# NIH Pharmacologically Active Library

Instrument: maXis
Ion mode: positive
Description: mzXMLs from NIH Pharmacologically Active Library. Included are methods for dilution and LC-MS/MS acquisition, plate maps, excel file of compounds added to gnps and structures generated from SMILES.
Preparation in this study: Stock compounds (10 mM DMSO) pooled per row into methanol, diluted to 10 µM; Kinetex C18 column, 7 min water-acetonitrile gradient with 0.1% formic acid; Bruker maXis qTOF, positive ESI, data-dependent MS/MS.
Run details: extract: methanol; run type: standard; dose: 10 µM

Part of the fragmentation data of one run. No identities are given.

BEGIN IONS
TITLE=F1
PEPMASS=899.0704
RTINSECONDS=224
480.9949 100
131.0588 60
482.9937 59
657.6782 36
225.1161 31
723.2713 30
348.0135 26
588.7712 25
418.0578 24
565.2589 24
259.1194 23
294.2043 23
483.9833 23
566.9164 23
213.9897 23
689.4238 23
298.0301 21
391.2320 21
424.1805 21
510.5420 21
646.7394 21
656.3772 21
730.0424 20
285.9971 20
350.8226 20
478.9685 19
644.0999 19
46.9617 18
END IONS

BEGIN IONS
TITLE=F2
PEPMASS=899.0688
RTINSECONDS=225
480.9934 100
418.0565 71
482.9905 58
417.0573 48
481.9933 41
131.0617 36
132.0671 32
553.3029 31
421.9246 29
264.1674 27
455.6904 27
104.0479 26
291.1702 26
477.8651 26
478.9942 26
634.7082 25
400.8371 25
287.0111 24
454.9472 24
191.0775 23
481.0510 23
703.6907 22
122.9437 22
483.9758 22
212.9834 21
755.6245 21
210.9896 21
257.9736 20
END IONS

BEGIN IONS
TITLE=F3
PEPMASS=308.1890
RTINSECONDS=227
210.1286 100
236.1419 35
160.0916 33
195.1098 30
147.1238 29
142.0169 28
245.9777 28
231.9459 28
276.1367 28
170.0094 25
233.0324 25
94.9880 24
201.9722 21
240.1564 21
245.9996 20
233.1327 19
207.1188 18
135.1128 17
299.9847 16
236.1633 14
237.1247 8
218.0146 4
END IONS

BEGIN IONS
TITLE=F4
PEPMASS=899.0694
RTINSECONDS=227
480.9963 100
482.9867 45
417.0536 30
131.0560 22
483.9903 22
481.9910 17
478.9764 17
329.2474 15
210.9894 15
287.0057 13
337.3322 13
223.0042 13
496.9800 12
704.2341 12
220.9781 12
417.1178 12
354.1217 11
212.9873 11
419.0632 11
293.8559 11
418.0581 11
429.8435 11
185.1644 11
270.8570 10
299.0213 10
300.3123 10
356.0817 10
390.3188 10
END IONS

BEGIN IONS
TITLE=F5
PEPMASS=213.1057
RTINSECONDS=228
132.0647 100
131.0586 80
169.0764 67
198.0756 64
170.0834 46
78.0657 29
199.0776 26
185.1171 26
105.0573 25
104.0478 23
151.0584 23
133.0697 23
134.0806 22
152.1538 22
176.1073 21
118.0544 20
151.0853 12
160.0916 12
131.1559 10
200.0871 7
END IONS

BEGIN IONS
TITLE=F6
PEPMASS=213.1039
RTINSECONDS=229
131.0570 100
170.0816 52
198.0814 44
169.0739 25
132.0584 24
171.0519 23
171.0968 20
105.0525 20
118.0651 19
118.0500 18
117.0487 18
151.0562 18
198.1159 18
92.0624 18
133.0664 16
182.0954 16
144.0739 14
131.1493 14
155.1096 13
134.0833 12
142.1714 9
152.0608 8
145.0767 6
END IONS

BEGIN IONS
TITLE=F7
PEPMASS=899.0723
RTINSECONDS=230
480.9910 100
482.9944 82
417.0567 78
131.0594 50
481.9935 28
479.9779 18
651.2422 16
289.0312 15
455.7629 14
484.9882 14
210.9922 14
413.7714 12
459.0364 12
161.0982 12
417.1364 12
316.0383 12
594.7316 12
100.9348 11
423.0990 11
271.2375 11
380.8456 11
478.9622 11
498.9704 11
801.4033 11
128.8865 11
132.1038 11
213.9926 11
513.7267 11
END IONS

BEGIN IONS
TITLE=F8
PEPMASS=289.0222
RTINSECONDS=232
120.0795 100
118.0650 63
245.9751 62
250.1371 33
119.0704 28
151.0608 21
194.1038 20
217.9441 20
246.9786 20
198.1520 15
208.9591 15
186.1218 15
104.0519 14
117.0598 13
162.0924 13
210.0394 13
231.9588 13
207.0988 13
234.1063 13
141.0688 12
91.0586 12
121.0793 12
132.0752 12
162.1101 12
173.0437 12
247.0003 12
142.0573 11
158.0683 11
END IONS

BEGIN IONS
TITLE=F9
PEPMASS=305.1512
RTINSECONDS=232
121.0617 100
131.0557 74
171.0881 70
263.9054 66
200.1073 63
198.0876 62
190.0854 57
177.0887 55
128.9520 54
145.0640 52
245.1232 51
172.0743 49
218.1181 49
144.0570 47
290.2132 47
107.1053 46
151.0609 46
199.0580 45
181.0706 44
103.0534 43
102.0074 39
159.0808 36
199.0917 36
117.0550 35
278.9454 35
117.9568 34
189.0851 34
81.0571 31
END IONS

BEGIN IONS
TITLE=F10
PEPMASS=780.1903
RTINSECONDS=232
289.0156 100
131.0582 66
290.0224 33
255.0391 17
132.0645 16
257.0472 16
292.1808 16
419.0633 16
286.9874 15
219.9675 14
162.1101 14
288.3242 14
163.1330 13
188.9182 13
256.0558 13
466.7827 13
536.0141 13
104.0438 13
293.0241 13
485.2859 12
450.7961 11
288.9802 11
291.0343 11
318.8324 11
175.0551 10
480.9810 10
507.0398 10
127.0738 9
END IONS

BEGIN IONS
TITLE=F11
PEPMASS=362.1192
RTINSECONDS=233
255.0407 100
144.0403 41
175.0603 25
251.1523 25
174.0538 24
145.0429 23
193.0732 23
136.0167 22
160.9894 21
178.1205 21
221.9883 21
227.9049 21
131.0625 21
160.0538 21
207.1275 21
260.0749 20
95.0870 17
314.2078 17
129.9279 17
256.0494 17
176.0493 16
176.0704 16
147.0707 15
305.0668 15
312.0839 15
223.0215 15
196.8653 14
172.1102 12
END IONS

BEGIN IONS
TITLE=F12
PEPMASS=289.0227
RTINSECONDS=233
120.0781 100
118.0640 72
245.9753 64
119.0706 55
250.1303 36
58.9803 29
105.8791 25
132.0774 23
210.0453 22
145.0502 21
229.9377 21
91.0492 20
160.1018 20
51.0531 19
140.1070 19
141.0662 19
172.9861 19
223.1048 19
118.0866 18
162.1051 18
205.0788 18
232.9531 18
133.0753 17
98.1093 17
117.0572 17
131.0593 16
151.0643 16
230.9560 16
END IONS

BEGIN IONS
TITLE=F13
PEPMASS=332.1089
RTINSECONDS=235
225.0306 100
117.0538 68
144.0437 65
145.0512 48
227.0250 29
159.0810 26
177.0862 24
121.0532 24
132.0743 24
136.1143 23
127.0583 23
314.0988 23
99.0897 22
135.9472 21
89.0341 19
119.0707 18
162.0520 18
169.8358 18
224.8834 18
129.0561 18
147.0588 18
210.0339 18
89.0491 17
128.9024 17
317.1504 17
117.1090 16
165.0812 16
146.0637 16
END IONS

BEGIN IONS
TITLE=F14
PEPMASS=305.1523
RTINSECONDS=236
121.0642 100
144.0576 46
135.0806 39
186.0856 31
200.0921 31
185.8993 27
99.0599 27
146.9695 25
218.1155 24
147.0974 24
190.0828 24
122.0691 23
200.0968 23
138.0976 22
160.0778 21
209.8752 21
109.0982 20
119.0815 20
167.0459 20
154.0676 20
280.8936 20
132.0488 19
133.0870 19
205.0988 19
236.1299 19
278.1395 19
140.0740 18
173.0909 18
END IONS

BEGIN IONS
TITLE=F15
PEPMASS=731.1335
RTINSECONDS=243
258.9910 100
260.9888 53
366.0582 34
178.0041 26
259.9954 21
368.0542 16
194.8874 14
257.8647 14
367.0669 14
259.9592 12
226.9622 11
497.4893 11
345.0934 11
246.0370 10
337.0544 10
56.0879 10
150.9678 10
261.9984 10
366.0184 10
240.0021 10
258.8500 10
276.9975 10
411.0465 10
541.9747 10
388.0570 9
452.4031 9
575.1965 9
650.6827 9
END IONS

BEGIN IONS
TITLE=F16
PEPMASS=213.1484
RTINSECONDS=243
169.0779 100
170.0822 68
211.0357 45
179.9848 44
125.1092 38
199.1366 36
198.0696 34
171.0907 33
128.0607 32
101.0007 28
144.0617 21
169.1255 19
END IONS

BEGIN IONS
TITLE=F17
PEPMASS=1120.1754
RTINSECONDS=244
388.0433 100
390.0447 85
389.0475 74
407.0625 33
476.0303 26
553.3445 25
891.1176 25
801.4304 24
893.4482 24
784.8496 23
587.5637 22
624.9672 22
107.9700 22
924.0114 22
448.0068 21
784.8998 21
1040.3838 21
391.0433 20
443.0033 20
675.2605 19
199.0888 18
372.0135 18
472.9997 18
594.7744 18
866.9118 18
388.8141 18
805.3286 18
153.0291 17
END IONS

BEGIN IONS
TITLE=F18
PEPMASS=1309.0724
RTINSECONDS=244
388.0466 100
406.0535 88
390.0278 66
269.8784 53
971.7812 48
1123.9153 48
517.8213 46
265.0932 44
494.9975 44
1076.1108 44
864.9940 43
875.7541 43
1060.4781 43
407.0633 42
268.9212 41
1074.4204 41
1111.3524 41
238.2539 38
391.0287 38
943.9805 37
677.0461 36
313.1289 35
389.0466 35
940.6818 35
496.9922 34
575.9080 33
750.4405 33
595.9740 32
END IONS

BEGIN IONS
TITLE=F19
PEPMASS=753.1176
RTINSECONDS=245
388.0499 100
408.0554 71
390.0425 70
406.0580 58
469.3316 34
293.7603 33
350.0508 32
407.0491 31
175.0339 28
388.2173 28
597.1553 28
641.1473 27
260.9903 26
389.0510 26
669.6036 25
404.0150 22
550.9733 22
234.9016 21
351.0533 21
368.0496 21
233.0992 20
401.0997 20
483.2018 20
539.9979 20
191.0745 19
389.0182 19
507.8331 19
395.6691 19
END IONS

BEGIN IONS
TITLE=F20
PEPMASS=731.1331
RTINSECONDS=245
258.9941 100
366.0606 50
260.9871 27
368.0679 22
259.9932 18
392.4568 15
563.2488 15
267.0347 12
321.1465 12
557.7167 12
616.1168 11
437.1826 11
669.3307 11
203.0457 11
410.0342 11
586.5269 11
283.1328 10
340.0280 10
390.0407 10
406.0619 10
270.0714 10
337.1055 10
472.7572 10
367.0662 9
198.8081 9
276.9940 9
330.3100 9
388.0491 9
END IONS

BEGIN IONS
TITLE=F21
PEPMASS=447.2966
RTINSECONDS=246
447.2940 100
233.1057 18
381.1138 18
89.0566 17
258.9923 17
368.8270 17
112.0661 16
170.8047 16
375.1148 16
260.0078 16
290.9803 16
242.1132 15
110.8599 15
356.0501 15
443.4692 15
285.1127 15
358.0886 15
422.0353 15
344.0410 14
239.1030 14
445.2146 14
164.9329 13
197.0052 13
262.0079 13
223.0188 11
366.0685 11
221.2685 11
179.0064 11
END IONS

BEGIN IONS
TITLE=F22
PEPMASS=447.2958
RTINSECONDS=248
447.2905 100
403.1842 29
423.0149 29
226.9957 26
316.1872 26
179.0838 25
260.9857 25
232.1769 25
299.0897 25
278.1022 24
131.0491 22
157.1016 22
180.9986 22
319.0569 22
360.0841 21
241.8254 21
159.1188 20
445.2820 20
286.9778 20
166.0135 20
249.0093 20
328.2196 20
407.9823 20
301.9950 19
84.0756 18
195.0935 18
327.1064 18
428.0513 18
END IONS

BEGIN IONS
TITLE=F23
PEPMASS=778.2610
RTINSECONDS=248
388.0482 100
390.0415 62
258.9958 40
406.0580 39
413.2604 35
391.0497 35
389.0577 27
596.0288 26
651.5425 23
210.1523 22
391.1222 21
392.0281 21
399.2134 20
408.0562 20
719.3644 20
229.0274 19
374.0903 19
403.1762 19
451.9724 19
404.8445 19
467.0588 19
480.0263 17
601.9670 17
261.9951 16
452.0105 16
387.9834 16
417.1553 15
409.0081 15
END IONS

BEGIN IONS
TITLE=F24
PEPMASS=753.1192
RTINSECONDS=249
388.0475 100
390.0454 33
258.9919 21
406.0601 20
389.0492 17
366.0679 10
368.0630 10
408.0558 9
391.0443 7
260.9892 7
407.0595 6
367.0683 6
259.9988 5
229.2563 4
261.9950 4
322.0429 3
409.0603 3
403.0369 3
459.0407 3
END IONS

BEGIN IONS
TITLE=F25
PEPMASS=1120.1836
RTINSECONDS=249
388.0469 100
406.0570 46
390.0436 39
389.0493 25
408.0536 20
391.0463 8
407.0612 7
409.0540 5
392.0498 5
END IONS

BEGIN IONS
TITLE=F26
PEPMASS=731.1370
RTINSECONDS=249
258.9927 100
366.0654 32
260.9895 32
368.0640 12
259.9930 8
367.0679 8
348.0590 4
END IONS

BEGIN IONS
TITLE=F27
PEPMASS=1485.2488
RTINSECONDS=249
388.0489 100
406.0595 79
390.0432 46
389.0493 32
407.0590 22
755.1121 11
408.0539 10
391.0459 9
392.0379 8
711.6069 7
1069.6322 7
1074.9767 7
753.1027 6
409.1568 6
754.1093 6
409.0692 6
683.3959 6
360.8056 5
735.3063 5
282.9893 5
775.0565 5
388.1383 5
431.0665 5
868.5197 5
1226.6271 5
391.2991 5
1070.5177 5
1449.9934 5
END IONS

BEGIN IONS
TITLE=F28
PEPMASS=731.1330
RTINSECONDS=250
258.9916 100
369.0672 35
368.0635 31
367.0699 30
366.0672 28
460.8798 23
180.9312 20
259.9945 20
540.6086 20
444.0177 19
348.0539 18
343.9296 17
60.0027 17
260.9909 17
235.0908 15
371.1809 15
475.1274 14
490.0105 14
519.1990 14
262.0171 14
369.2928 14
388.0570 14
500.0319 14
603.9743 14
254.0657 13
449.9763 13
583.6911 13
450.9648 13
END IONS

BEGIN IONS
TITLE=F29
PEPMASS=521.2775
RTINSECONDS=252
377.3844 100
312.9494 98
297.0925 97
349.1131 95
328.9008 87
128.0449 79
231.1827 78
404.0351 78
195.0264 70
309.8095 68
172.1075 65
244.1239 63
353.8559 63
202.0514 62
155.0374 56
138.0624 54
446.5210 54
303.8339 52
367.1736 52
497.5249 48
366.1746 41
370.8589 41
386.2165 40
321.0039 36
289.0749 35
423.9874 33
391.7515 29
390.8656 22
END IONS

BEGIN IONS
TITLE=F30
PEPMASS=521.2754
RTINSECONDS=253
279.9071 100
393.1871 90
422.0514 87
331.1791 84
141.0912 76
152.0828 76
467.9835 76
114.9777 73
188.9512 67
231.1224 67
351.1693 67
160.1194 65
211.0388 65
354.8079 62
357.0346 60
399.0579 60
309.1480 59
216.0970 57
207.1133 56
413.9413 51
484.7776 51
357.1888 48
367.2383 48
443.8378 48
510.9018 48
321.8142 44
321.9213 22
193.0470 21
END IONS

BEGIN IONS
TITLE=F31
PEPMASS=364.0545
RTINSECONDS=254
132.0793 100
284.0716 47
316.0547 43
258.9839 39
286.0813 39
117.0537 36
182.9465 34
148.0331 34
238.8690 33
91.0530 31
300.3125 31
192.0858 30
196.0201 30
249.1032 28
253.0929 28
216.0356 27
177.9135 26
342.9673 26
273.9979 26
323.2261 25
131.9825 24
192.9253 24
283.0728 24
319.0494 24
219.0151 23
317.0641 23
221.8461 23
267.0447 22
END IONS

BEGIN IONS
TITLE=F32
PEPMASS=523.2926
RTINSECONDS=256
523.2853 100
350.1670 7
145.0983 4
153.0516 4
175.9677 4
292.1665 4
107.0889 3
187.0655 3
323.1441 3
372.8747 3
395.4799 3
353.1418 3
451.2067 3
317.1292 3
321.2613 3
451.4731 3
164.0115 3
305.1264 3
367.1557 3
432.2162 3
247.7921 3
407.7812 3
432.4770 3
193.1163 2
349.1581 2
383.1721 2
135.1316 2
223.1051 2
END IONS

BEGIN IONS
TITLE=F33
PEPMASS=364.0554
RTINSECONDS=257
132.0808 100
118.0608 60
258.9957 42
147.1023 41
144.0405 36
276.9979 36
181.0066 35
131.0582 31
318.0479 31
238.2851 31
284.0762 31
316.0580 31
333.0947 31
114.9778 30
196.0370 30
275.1063 30
304.2370 30
139.0091 29
237.9657 29
298.1334 29
316.2437 28
228.0104 28
232.9721 28
259.9918 28
263.2175 28
314.8895 28
159.0535 27
123.0277 26
END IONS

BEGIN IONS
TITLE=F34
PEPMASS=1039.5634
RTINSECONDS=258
539.2523 100
540.2548 34
545.2671 32
537.2333 15
523.2795 13
546.2678 9
541.2507 7
543.2488 6
383.1383 6
538.2284 5
538.2687 5
524.2792 5
412.8568 4
346.1595 4
527.2570 4
153.0884 4
545.3504 4
538.6812 4
483.2237 3
288.1588 3
315.1860 3
350.1444 3
557.2639 3
755.3347 3
241.0859 3
357.1512 3
497.2458 3
862.3302 3
END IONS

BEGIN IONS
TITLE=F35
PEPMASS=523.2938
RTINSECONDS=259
523.2865 100
521.2706 11
477.2560 2
303.0905 2
465.1989 2
111.0423 2
349.1662 1
373.1014 1
190.1049 1
244.1647 1
361.9332 1
404.8003 1
121.0663 1
170.9556 1
421.0955 1
373.1860 1
455.1982 1
196.0956 1
442.6915 1
266.8141 1
454.6760 1
456.3539 1
303.1374 1
342.0798 1
340.1168 1
503.4658 1
261.1002 1
368.1778 1
END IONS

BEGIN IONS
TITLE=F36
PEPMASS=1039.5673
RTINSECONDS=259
539.2499 100
545.2693 38
540.2582 36
537.2343 12
557.2672 8
321.0928 6
558.2673 6
523.2832 6
543.2479 5
515.5150 5
383.1315 5
103.0636 5
538.2584 4
329.9816 4
214.2112 4
322.2931 4
407.6606 4
119.0078 4
384.1473 4
181.0159 4
526.5184 4
217.0403 4
508.9381 4
609.1766 4
213.0737 3
379.0882 3
436.0772 3
229.0123 3
END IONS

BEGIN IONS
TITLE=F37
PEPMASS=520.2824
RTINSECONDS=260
321.0985 100
349.1574 95
139.0365 88
147.0758 81
357.1515 72
339.0931 65
97.0261 63
178.0995 63
357.1100 61
191.1107 60
422.3789 58
481.1737 54
209.1074 52
122.0648 51
262.1488 50
264.8702 50
367.1654 50
149.0986 49
161.1210 49
192.1163 49
383.1233 49
209.0531 48
111.0436 47
232.0949 45
285.0711 45
211.0534 44
109.0698 43
121.0663 41
END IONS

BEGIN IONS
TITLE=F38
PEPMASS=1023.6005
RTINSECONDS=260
523.2850 100
524.2878 34
525.2794 16
526.2949 6
543.2881 5
545.2681 5
712.2394 5
523.3818 5
338.3060 4
340.0912 4
413.2982 4
525.2189 4
735.9006 4
507.2212 4
983.5333 4
561.2632 4
163.1714 4
531.2654 4
259.1741 4
290.0950 4
403.1642 4
133.9799 4
321.1615 4
488.1893 4
521.2842 4
240.7834 4
339.1412 4
372.1295 4
END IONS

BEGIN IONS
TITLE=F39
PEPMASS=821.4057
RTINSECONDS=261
397.1542 100
380.1265 35
297.0573 27
323.0750 26
602.1965 26
98.0819 26
605.7625 25
99.0886 25
114.0853 25
145.0959 24
175.1423 24
237.0302 24
761.4088 24
105.0677 24
298.0579 24
341.7818 24
422.1378 24
360.8209 23
273.0634 23
86.0435 22
398.1545 22
405.0888 22
300.0570 21
689.2834 21
47.0136 21
87.1121 21
121.0927 21
340.0803 21
END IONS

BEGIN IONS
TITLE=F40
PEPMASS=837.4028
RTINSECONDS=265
99.0913 100
397.1219 54
370.1418 49
539.2406 43
326.1568 35
545.2688 34
159.1238 33
98.0681 31
97.0757 31
313.0899 31
765.8201 31
133.0963 28
300.0327 28
396.1414 28
291.1809 28
398.1246 28
98.0819 27
343.1042 27
733.2844 27
405.1450 26
416.1600 26
310.0765 26
653.2559 26
697.3230 26
312.0424 25
535.1986 25
137.0897 25
148.0696 25
END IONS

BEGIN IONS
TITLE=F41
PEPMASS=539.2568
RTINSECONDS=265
539.2534 100
181.0121 81
495.2269 78
483.1945 78
167.0023 66
163.0069 62
195.0658 61
213.0804 51
383.1302 49
365.1278 49
453.1709 46
147.9364 45
322.0932 44
465.1713 38
165.0211 37
137.0193 36
282.0728 36
327.0685 34
275.0767 34
309.0630 33
147.0083 32
175.0027 32
193.9914 32
299.0656 32
303.0854 32
124.9893 30
209.0421 30
341.1236 30
END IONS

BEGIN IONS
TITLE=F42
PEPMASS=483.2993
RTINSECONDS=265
116.0560 100
109.0651 95
373.2055 92
302.9782 88
107.0478 81
161.0933 80
385.7911 80
207.1078 78
81.0268 76
336.2226 76
342.1721 76
157.1266 71
171.0625 71
214.1560 68
111.0445 66
209.1264 66
157.0567 64
264.1614 64
139.0373 61
143.0867 61
227.1306 61
149.0983 59
195.0713 59
244.1306 59
177.0784 58
157.1041 54
243.1365 54
293.1848 54
END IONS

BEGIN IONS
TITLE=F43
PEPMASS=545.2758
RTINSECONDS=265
545.2696 100
389.1529 37
219.0975 24
501.2571 23
257.0765 22
302.1473 22
165.0609 19
326.0490 18
220.1008 17
237.0548 17
343.1528 17
201.0870 16
231.0440 16
247.0377 16
109.0651 16
196.9774 16
340.1060 15
345.1497 15
389.4669 15
249.1099 15
333.0767 15
359.9746 15
435.2051 15
475.2068 15
489.2380 15
236.1057 15
489.2058 14
204.9879 14
END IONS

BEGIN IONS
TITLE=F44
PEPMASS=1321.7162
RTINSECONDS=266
397.1493 100
789.3707 66
398.1517 40
790.3679 24
380.1246 23
98.0831 19
399.1639 13
667.3000 12
791.3719 11
97.0764 11
101.1053 10
821.3964 10
99.0907 7
822.3961 7
151.0748 6
668.3090 6
519.2209 5
729.3528 5
299.0638 4
297.0494 4
138.1000 4
152.0749 4
123.0804 4
423.1458 4
771.3557 4
163.1068 4
381.1262 4
416.1582 4
END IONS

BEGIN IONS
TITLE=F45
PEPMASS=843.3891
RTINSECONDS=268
783.3566 100
685.2726 85
784.3640 76
321.0384 62
745.2917 58
307.0387 46
318.2005 46
746.2926 45
542.1885 44
402.1082 40
751.3478 39
205.1180 38
571.2037 37
403.1180 36
686.2584 36
698.3305 36
407.1862 34
419.1306 34
811.3594 34
746.3038 32
528.1589 32
599.2395 32
813.3529 31
404.1279 31
372.2074 30
96.0658 29
415.2017 29
827.3600 28
END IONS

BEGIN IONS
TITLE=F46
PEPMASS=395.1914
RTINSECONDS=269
99.0892 100
161.0947 82
95.0497 77
109.0637 77
100.0988 74
133.0976 74
123.0791 72
119.0816 70
311.0775 60
97.0791 59
109.1024 59
105.0705 59
173.0989 53
299.0700 51
255.8842 48
286.0681 46
324.0795 46
298.0511 44
175.1212 43
200.1438 41
240.0612 40
128.0622 39
338.0900 39
104.0562 39
137.0972 39
108.0591 38
131.0840 38
173.1296 38
END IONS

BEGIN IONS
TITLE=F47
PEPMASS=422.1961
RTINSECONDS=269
301.0790 100
123.0838 95
97.0758 73
214.0801 55
233.0663 51
234.9540 51
397.1437 51
109.0650 50
420.1355 50
96.0893 49
173.0906 49
334.9171 49
330.1190 48
304.9109 47
158.0910 46
133.0641 45
223.1259 45
379.2007 45
338.1010 41
380.1082 41
212.8878 40
346.0561 40
275.1558 39
313.1930 39
415.2010 38
191.0942 37
275.1294 37
297.1856 37
END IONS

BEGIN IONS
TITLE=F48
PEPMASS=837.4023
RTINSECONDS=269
451.1547 100
310.0602 70
469.1731 57
352.0654 49
284.0618 47
180.1653 46
296.0716 44
805.3696 44
99.0847 41
328.6813 41
163.1108 40
452.1568 40
114.1044 38
247.1721 38
837.3915 38
73.0730 38
100.1048 38
271.9068 37
120.1526 36
151.0782 36
177.0863 36
97.0734 35
406.1390 35
135.0755 35
150.1012 35
408.1591 35
790.3365 35
175.1133 34
END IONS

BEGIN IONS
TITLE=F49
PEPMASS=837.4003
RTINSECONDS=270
837.3890 100
151.0718 76
97.0760 74
312.0752 73
805.3564 70
337.0768 68
313.0730 58
371.1314 56
398.1383 52
399.1559 48
338.0601 47
106.0697 46
99.0911 44
203.2303 44
380.6552 43
180.1424 42
691.2856 42
826.5588 42
238.0883 40
400.1422 38
415.1547 38
806.3641 38
192.1217 38
807.3566 37
199.0779 36
325.0813 35
134.0163 34
181.1511 34
END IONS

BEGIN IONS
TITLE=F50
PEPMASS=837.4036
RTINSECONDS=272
371.1340 100
163.1092 43
413.1418 35
372.1349 35
101.1049 32
273.0434 29
373.1401 27
135.0783 26
191.1014 22
117.1068 21
143.8590 20
99.0908 20
170.0927 20
84.1103 19
370.9783 19
397.7907 19
378.0812 18
807.3715 18
135.1130 18
175.1118 18
187.1144 18
709.2885 17
167.0948 17
198.1354 17
380.1103 17
95.0483 17
151.0728 17
347.0786 17
END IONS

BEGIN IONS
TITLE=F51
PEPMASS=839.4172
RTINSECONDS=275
399.1617 100
101.1064 55
195.0997 40
137.0571 39
139.0723 34
313.1781 33
167.0696 32
299.0661 31
807.3651 31
400.1644 28
135.1165 27
107.0847 27
331.1911 26
187.0763 25
207.1009 24
161.0939 24
419.1141 23
152.1123 23
187.1452 21
147.1145 20
105.0731 19
153.0933 19
235.1351 18
808.3897 18
60.9066 18
114.1022 17
121.1022 17
236.1360 17
END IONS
